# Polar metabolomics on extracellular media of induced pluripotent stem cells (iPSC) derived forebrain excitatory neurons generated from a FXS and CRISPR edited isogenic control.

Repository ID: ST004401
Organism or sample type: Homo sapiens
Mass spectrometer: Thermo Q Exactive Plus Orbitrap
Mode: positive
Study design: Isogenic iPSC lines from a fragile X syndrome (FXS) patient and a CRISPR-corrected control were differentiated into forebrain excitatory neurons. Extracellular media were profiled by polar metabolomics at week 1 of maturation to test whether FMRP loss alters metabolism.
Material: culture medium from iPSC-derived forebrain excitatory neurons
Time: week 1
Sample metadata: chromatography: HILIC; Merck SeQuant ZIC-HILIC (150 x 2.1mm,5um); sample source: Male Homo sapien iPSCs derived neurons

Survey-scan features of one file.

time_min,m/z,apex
7.93,141.983,6.1e4
7.93,174.112,6.1e4
7.93,314.138,6.1e4
7.93,308.115,5.7e4
7.93,446.110,5.2e4
7.93,571.107,5.1e4
7.95,98.060,3.1e5
7.95,251.017,2.2e5
7.95,214.012,1.9e5
7.95,305.069,1.9e5
7.95,414.101,1.8e5
7.95,142.048,1.5e5
7.95,139.988,1.5e5
7.95,77.071,1.0e5
7.95,330.096,8.2e4
7.95,416.097,7.9e4
7.95,295.043,7.4e4
7.95,233.044,7.3e4
7.95,366.108,6.7e4
7.95,165.033,6.6e4
7.95,358.197,6.0e4
7.95,209.128,5.3e4
7.95,169.076,5.3e4
7.95,134.118,5.0e4
7.95,133.101,4.3e4
7.98,261.088,4.9e5
7.98,121.063,4.7e5
7.98,230.045,4.0e5
7.98,380.151,3.5e5
7.98,124.079,3.4e5
7.98,172.116,3.3e5
7.98,190.051,2.9e5
7.98,396.129,2.9e5
7.98,222.116,2.8e5
7.98,193.095,1.8e5
7.98,182.085,1.7e5
7.98,316.100,1.7e5
7.98,283.132,1.3e5
7.98,206.991,1.2e5
7.98,277.062,1.2e5
7.98,424.115,1.2e5
7.98,189.018,1.1e5
7.98,274.071,1.1e5
7.98,223.075,9.9e4
7.98,318.097,8.3e4
7.98,72.045,8.2e4
7.98,537.156,7.9e4
7.98,245.057,7.5e4
7.98,112.051,7.4e4
7.98,114.128,5.3e4
7.98,239.049,4.6e4
8.00,120.071,3.4e5
8.00,161.092,3.3e5
8.00,319.093,2.2e5
8.00,391.101,1.8e5
8.00,235.180,1.6e5
8.00,228.086,1.5e5
8.00,196.039,1.3e5
8.00,436.083,1.3e5
8.00,317.025,1.3e5
8.00,212.087,1.3e5
8.00,204.066,1.3e5
8.00,402.133,1.2e5
8.00,244.098,1.1e5
8.00,75.058,1.1e5
8.00,279.170,1.0e5
8.00,103.052,9.9e4
8.00,175.119,9.0e4
8.00,74.067,8.1e4
8.00,234.065,7.5e4
8.00,253.013,7.4e4
8.00,272.999,7.2e4
8.00,76.040,6.5e4
8.00,460.120,6.4e4
8.00,210.197,5.1e4
8.00,180.003,4.5e4
8.02,202.108,1.8e5
8.02,198.080,1.7e5
8.02,190.071,9.3e4
8.02,220.040,8.4e4
8.02,74.064,8.4e4
8.02,160.097,8.2e4
8.02,186.160,7.3e4
8.02,408.128,7.2e4
8.02,143.118,7.1e4
8.02,168.102,7.0e4
8.02,277.070,4.9e4
8.02,124.044,4.7e4
8.02,156.102,4.5e4
8.05,375.117,2.5e5
8.05,314.084,9.1e4
8.05,167.090,8.0e4
8.05,151.075,5.5e4
8.05,263.146,4.5e4
8.07,236.073,5.0e5
8.07,287.028,1.6e5
8.07,252.049,1.5e5
8.07,392.151,1.0e5
8.07,236.081,8.5e4
8.07,388.342,6.8e4
8.07,235.075,5.7e4
8.07,447.160,5.6e4
8.07,270.093,4.6e4
8.07,423.183,4.1e4
8.10,445.165,4.3e5
8.10,184.097,2.5e5
8.10,176.092,1.4e5
8.10,257.147,1.2e5
8.10,123.092,9.3e4
8.10,353.036,8.6e4
8.10,111.044,8.4e4
8.10,275.103,7.5e4
8.10,252.144,7.1e4
8.10,150.091,6.6e4
8.10,154.049,6.2e4
8.12,130.050,2.9e5
8.12,238.092,9.9e4
8.12,340.111,8.6e4
8.12,184.060,8.4e4
8.12,167.118,7.9e4
8.12,331.055,6.8e4
8.12,112.112,5.8e4
8.12,210.076,5.6e4
8.12,343.153,5.0e4
8.12,129.055,4.9e4
8.14,156.042,4.1e5
8.14,216.066,2.4e5
8.14,156.085,1.8e5
8.14,154.098,1.3e5
8.14,158.084,1.1e5
8.14,179.056,9.1e4
8.14,296.066,8.6e4
8.14,144.993,8.2e4
8.14,286.071,6.7e4
8.14,173.129,6.7e4
8.14,461.139,6.3e4
8.14,187.108,5.1e4
8.14,428.275,5.0e4
8.17,70.066,5.2e5
8.17,200.041,2.5e5
8.17,110.075,1.3e5
8.17,133.074,1.2e5
8.17,136.048,8.3e4
8.17,138.091,6.4e4
8.17,124.076,5.8e4
8.17,602.132,5.7e4
8.17,209.128,4.6e4
8.17,405.021,4.2e4
8.17,103.055,3.9e4
8.19,389.047,5.1e5
8.19,156.083,5.0e5
8.19,158.081,3.7e5
8.19,114.066,3.1e5
8.19,391.043,2.0e5
8.19,212.105,1.9e5
8.19,251.054,1.5e5
8.19,156.059,1.3e5
8.19,118.091,1.2e5
8.19,154.050,1.1e5
8.19,600.135,1.0e5
8.19,156.089,7.3e4
8.19,411.128,7.2e4
8.19,300.119,6.8e4
8.19,158.986,4.9e4
8.19,188.092,4.7e4
8.22,156.071,4.2e5
8.22,138.103,3.3e5
8.22,390.045,1.9e5
8.22,182.092,1.8e5
8.22,198.076,1.7e5
8.22,94.062,1.5e5
8.22,131.082,1.1e5
8.22,165.051,1.0e5
8.22,152.071,9.4e4
8.22,150.103,9.0e4
8.22,291.118,7.9e4
8.22,112.076,7.9e4
8.22,156.013,7.1e4
8.22,601.133,6.9e4
8.22,150.077,5.3e4
8.22,566.099,5.1e4
8.24,209.033,3.0e5
8.24,111.069,2.0e5
8.24,156.066,1.4e5
8.24,110.069,1.3e5
8.24,405.199,1.2e5
8.24,184.079,9.3e4
8.24,254.021,7.1e4
8.24,140.002,7.1e4
8.26,331.111,4.6e5
8.26,202.097,1.8e5
8.26,211.029,1.3e5
8.26,194.033,1.3e5
8.26,168.066,8.5e4
8.26,156.094,8.3e4
8.26,89.108,8.2e4
8.26,231.134,5.3e4
8.26,166.046,5.2e4
8.29,144.982,3.5e5
8.29,557.098,1.7e5
